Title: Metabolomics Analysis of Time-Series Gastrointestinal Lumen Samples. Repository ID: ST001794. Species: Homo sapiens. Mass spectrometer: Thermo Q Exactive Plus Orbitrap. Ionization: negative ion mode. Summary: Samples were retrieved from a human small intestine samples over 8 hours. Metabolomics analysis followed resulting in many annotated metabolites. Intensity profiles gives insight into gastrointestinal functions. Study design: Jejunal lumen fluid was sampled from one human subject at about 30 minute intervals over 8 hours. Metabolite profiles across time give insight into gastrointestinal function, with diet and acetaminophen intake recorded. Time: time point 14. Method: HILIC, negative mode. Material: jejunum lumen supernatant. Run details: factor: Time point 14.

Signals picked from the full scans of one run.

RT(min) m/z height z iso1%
4.38 197.807 8.0e4 - -
4.39 65.013 2.2e5 - -
4.39 84.007 1.1e5 - -
4.39 144.922 4.5e5 - -
4.39 197.044 4.4e5 1 11
4.39 181.049 1.7e5 - -
4.39 197.030 1.3e5 - -
4.39 213.039 8.5e4 1 13
4.41 142.049 2.7e5 - -
4.41 243.076 1.3e5 1 21
4.42 132.866 3.0e5 - -
4.42 243.050 1.8e5 1 16
4.43 225.076 1.1e5 - -
4.44 132.866 3.2e5 - -
4.44 140.985 1.3e5 - -
4.44 210.087 4.9e5 - -
4.45 224.066 5.1e5 1 10
4.45 65.013 1.9e5 - -
4.45 255.050 9.6e4 - -
4.45 132.866 3.4e5 - -
4.45 212.055 1.1e5 1 11
4.46 65.013 2.7e5 - -
4.48 206.045 9.5e4 - -
4.48 132.866 3.5e5 - -
4.48 101.932 1.9e5 - -
4.49 381.984 2.3e5 1 20
4.49 273.061 1.5e5 - -
4.49 238.076 1.3e5 2 25
4.49 258.047 1.7e5 1 8
4.49 644.365 9.3e4 1 44
4.50 144.922 4.2e5 - -
4.50 78.917 1.4e5 - -
4.50 294.976 8.1e4 - -
4.50 309.045 7.6e4 - -
4.50 61.987 3.5e5 - -
4.50 196.048 1.4e5 - -
4.50 236.055 1.1e5 - -
4.51 178.814 2.2e5 - -
4.51 176.816 1.5e5 - -
4.51 180.811 1.2e5 - -
4.51 75.007 1.2e5 - -
4.52 257.733 1.1e5 - -
4.52 259.730 9.8e4 - -
4.52 309.082 1.4e5 - -
4.53 285.707 9.4e4 - -
4.54 158.843 3.3e5 - -
4.54 331.654 1.3e5 - -
4.55 528.231 3.0e5 1 34
4.55 267.849 2.2e5 - -
4.55 65.013 2.0e5 - -
4.55 329.656 1.3e5 - -
4.56 301.682 3.3e5 - -
4.56 180.826 3.1e5 - -
4.56 184.821 2.8e5 - -
4.56 207.897 2.1e5 - -
4.56 375.603 1.9e5 - -
4.56 331.012 1.4e5 1 16
4.56 299.684 1.2e5 - -
4.56 241.766 9.5e4 - -
4.56 327.093 8.4e4 - -
4.56 181.841 7.6e4 - -
4.56 162.839 4.4e5 - -
4.56 203.902 2.1e5 - -
4.56 124.923 1.2e5 - -
4.56 175.870 1.0e5 - -
4.57 177.868 2.0e5 - -
4.57 330.884 9.7e4 - -
4.57 389.667 9.5e4 - -
4.57 179.866 8.9e4 - -
4.57 205.900 4.2e5 - -
4.57 220.766 3.3e5 - -
4.57 294.687 2.0e5 1 11
4.57 243.764 1.8e5 - -
4.57 373.605 1.4e5 - -
4.57 298.684 1.1e5 - -
4.57 218.895 8.9e4 - -
4.57 332.882 8.1e4 - -
4.58 224.762 5.9e5 - -
4.58 182.823 5.3e5 - -
4.58 158.843 4.4e5 - -
4.58 303.680 4.3e5 - -
4.58 226.034 2.3e5 1 13
4.58 305.678 2.3e5 - -
4.58 226.760 1.4e5 - -
4.58 126.921 1.2e5 - -
4.58 245.762 1.0e5 - -
4.58 233.931 9.4e4 - -
4.58 391.665 8.7e4 - -
4.58 457.865 8.2e4 - -
4.58 265.851 2.2e5 - -
4.58 377.601 1.3e5 - -
4.58 301.769 7.6e4 - -
4.59 385.013 2.4e5 1 13
4.60 351.092 5.1e5 1 14
4.60 256.966 2.3e5 1 8
4.60 270.945 9.3e4 - -
4.60 140.984 9.1e4 - -
4.60 159.028 8.9e4 - -
4.60 345.718 8.3e4 - -
4.60 223.045 1.2e5 - -
4.60 177.039 1.1e5 - -
4.60 263.972 1.0e5 - -
4.60 261.974 9.6e4 - -
4.60 272.943 8.9e4 - -
4.60 287.704 8.2e4 - -
4.61 250.738 9.1e4 - -
4.63 228.054 5.2e5 1 7
4.63 257.733 1.4e5 - -
4.63 259.730 1.1e5 - -
4.63 357.045 8.3e4 - -
4.63 359.042 8.5e4 - -
4.64 115.919 5.5e5 - -
4.64 203.055 1.0e5 - -
4.64 239.055 9.4e4 - -
4.64 253.071 8.8e4 1 14
4.65 180.811 1.6e5 - -
4.65 224.103 8.7e4 - -
4.66 326.102 3.6e5 1 21
4.66 178.814 3.3e5 - -
4.66 176.816 2.2e5 - -
4.66 145.049 1.6e5 - -
4.66 203.996 1.2e5 - -
4.66 227.103 1.0e5 - -
4.66 204.086 8.2e4 - -
4.68 132.866 3.6e5 - -
4.68 243.050 3.2e5 1 11
4.68 61.987 4.6e5 - -
4.68 116.927 2.9e5 - -
4.68 230.066 9.4e4 - -
4.69 355.123 6.1e5 1 16
4.69 78.917 2.4e5 - -
4.69 277.118 2.4e5 - -
4.69 345.095 1.4e5 1 12
4.69 277.092 8.9e4 - -
4.69 132.866 4.6e5 - -
4.70 242.052 4.3e5 - -
4.70 61.987 4.7e5 - -
4.70 112.984 4.0e5 - -
4.71 243.991 8.0e4 - -
4.71 273.061 7.8e4 - -
4.71 249.097 3.3e5 1 11
4.71 238.076 1.4e5 2 37
4.71 84.007 1.2e5 - -
4.71 535.217 9.1e4 1 34
4.71 285.074 8.9e4 - -
4.72 309.082 3.9e5 1 13
4.72 331.079 1.2e5 1 14
4.72 167.835 8.1e4 - -
4.73 132.866 5.5e5 - -
4.73 341.108 4.6e5 1 13
4.73 169.832 8.7e4 - -
4.74 171.040 2.6e5 1 7
4.74 115.019 1.5e5 - -
4.74 367.116 1.2e5 - -
4.75 229.071 8.2e4 - -
4.75 331.140 1.0e5 - -
4.76 171.065 9.5e4 - -
4.76 201.039 8.7e4 - -
4.76 377.134 7.5e4 - -
4.80 587.368 2.4e5 - -
4.80 227.055 1.0e5 - -
4.81 351.092 1.2e5 - -
4.82 448.247 1.5e5 - -
4.82 199.060 2.0e5 - -
4.82 448.373 1.1e5 - -
4.82 450.934 1.0e5 - -
4.82 445.699 9.6e4 - -
4.82 588.372 9.4e4 - -
4.83 250.071 1.4e5 - -
4.83 175.060 8.0e4 - -
4.83 540.335 2.7e5 1 33
4.83 65.013 2.4e5 - -
4.83 231.050 8.3e4 - -
4.84 449.345 2.6e5 - -
4.84 112.329 2.2e5 - -
4.84 486.278 1.6e5 - -
4.85 512.305 1.7e5 - -
4.85 112.327 5.3e5 - -
4.85 130.049 5.3e5 - -
4.85 484.281 4.8e5 1 29
4.85 589.232 1.9e5 - -
4.85 449.141 1.9e5 - -
4.85 445.070 1.5e5 - -
4.85 191.018 1.4e5 - -
4.85 449.356 1.1e5 - -
4.85 112.578 8.5e4 - -
4.85 549.232 1.1e5 - -
4.86 115.038 9.4e4 - -
4.86 261.087 9.0e4 - -
4.88 448.480 5.6e5 - -
4.88 257.066 1.1e5 - -
4.89 88.039 1.7e5 - -
4.89 448.470 2.9e5 1 25
4.90 446.290 4.7e5 1 25
4.90 235.081 2.7e5 - -
4.90 538.320 9.4e4 - -
4.91 232.930 1.2e5 - -
4.91 449.490 9.3e4 - -
4.91 272.077 8.6e4 - -
4.93 448.141 2.5e5 - -
